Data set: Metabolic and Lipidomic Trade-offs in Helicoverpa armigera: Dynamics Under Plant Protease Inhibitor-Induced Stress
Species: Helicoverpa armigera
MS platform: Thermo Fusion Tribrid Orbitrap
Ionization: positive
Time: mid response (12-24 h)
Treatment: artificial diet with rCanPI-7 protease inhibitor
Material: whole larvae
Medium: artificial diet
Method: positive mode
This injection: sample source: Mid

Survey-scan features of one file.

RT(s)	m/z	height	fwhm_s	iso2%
688	769.584	7.4e5	10	-
688	568.530	5.6e5	9	-
688	577.519	5.1e5	14	-
688	263.237	2.7e5	9	-
688	677.559	2.7e5	9	-
688	918.740	2.5e5	7	-
690	560.501	8.1e5	10	-
690	944.755	7.8e5	15	50
690	748.527	7.1e5	15	-
690	711.541	5.3e5	9	-
690	497.456	4.3e5	14	-
692	550.519	5.1e5	9	-
692	942.740	4.9e5	7	-
692	828.623	4.8e5	31	-
692	791.563	4.6e5	12	-
692	739.574	4.0e5	15	-
692	295.227	2.7e5	14	-
694	613.480	4.1e5	15	-
694	719.571	3.5e5	10	-
694	464.143	3.1e5	17	-
694	533.512	3.0e5	9	-
695	583.470	5.2e5	14	-
697	655.470	8.3e5	12	-
699	552.441	1.1e6	13	-
699	202.078	9.6e5	9	-
699	714.544	7.4e5	12	-
699	640.624	7.2e5	17	-
699	731.569	7.2e5	13	-
699	431.388	7.2e5	12	-
699	473.433	6.7e5	10	-
699	800.607	5.9e5	22	-
700	968.776	1.1e6	7	-
700	788.517	5.2e5	15	-
700	493.663	4.7e5	17	-
700	614.484	3.7e5	14	-
702	430.380	7.6e5	8	-
702	487.221	5.5e5	19	-
702	768.542	5.5e5	20	-
704	511.472	5.2e5	20	-
704	597.528	4.7e5	15	-
705	783.069	4.2e5	10	-
707	691.575	6.6e5	10	-
707	768.591	5.5e5	20	-
709	760.638	8.0e5	12	-
709	1187.750	6.4e5	29	-
710	740.559	6.6e5	10	-
710	534.525	5.3e5	7	-
710	768.077	3.5e5	8	-
712	707.491	1.1e6	7	-
712	576.535	1.0e6	13	-
712	552.535	1.0e6	12	-
712	772.629	8.7e5	15	-
712	622.541	6.7e5	12	-
712	452.483	2.8e5	12	-
714	504.441	7.6e5	35	-
714	702.544	6.2e5	14	-
714	794.607	4.8e5	22	-
714	607.391	4.0e5	12	-
714	745.612	3.3e5	12	-
716	796.077	4.9e5	18	-
716	463.146	4.3e5	7	-
717	785.087	6.1e5	14	-
717	766.619	5.3e5	10	-
717	585.529	3.2e5	15	-
717	667.467	2.3e5	12	-
719	797.590	1.1e6	8	-
719	731.639	7.4e5	15	-
719	781.087	5.9e5	34	-
719	293.247	5.8e5	19	-
719	474.430	3.1e5	12	-
719	281.247	2.9e5	29	-
719	197.151	2.2e5	19	-
719	197.153	1.5e5	22	-
721	824.557	6.5e5	15	-
721	796.621	5.7e5	22	-
721	704.559	5.4e5	13	-
721	610.184	4.7e5	12	-
721	660.578	4.6e5	13	-
722	593.514	7.8e5	14	-
722	786.534	7.6e5	29	-
722	263.237	6.4e5	14	-
722	537.488	4.2e5	24	-
722	729.425	3.0e5	14	-
722	590.515	2.7e5	22	-
724	733.583	6.0e5	17	-
724	636.584	5.6e5	12	-
724	793.186	5.4e5	22	-
724	780.100	4.6e5	27	-
724	768.590	1.7e5	35	-
726	768.552	1.1e6	20	-
726	657.486	8.3e5	12	-
726	786.522	7.3e5	14	-
726	580.530	7.2e5	24	-
726	798.094	6.7e5	17	-
726	554.551	4.6e5	14	-
726	497.399	2.3e5	24	-
727	786.669	9.3e5	22	-
727	944.754	4.7e5	32	-
727	631.470	2.9e5	26	-
727	709.499	2.6e5	21	-
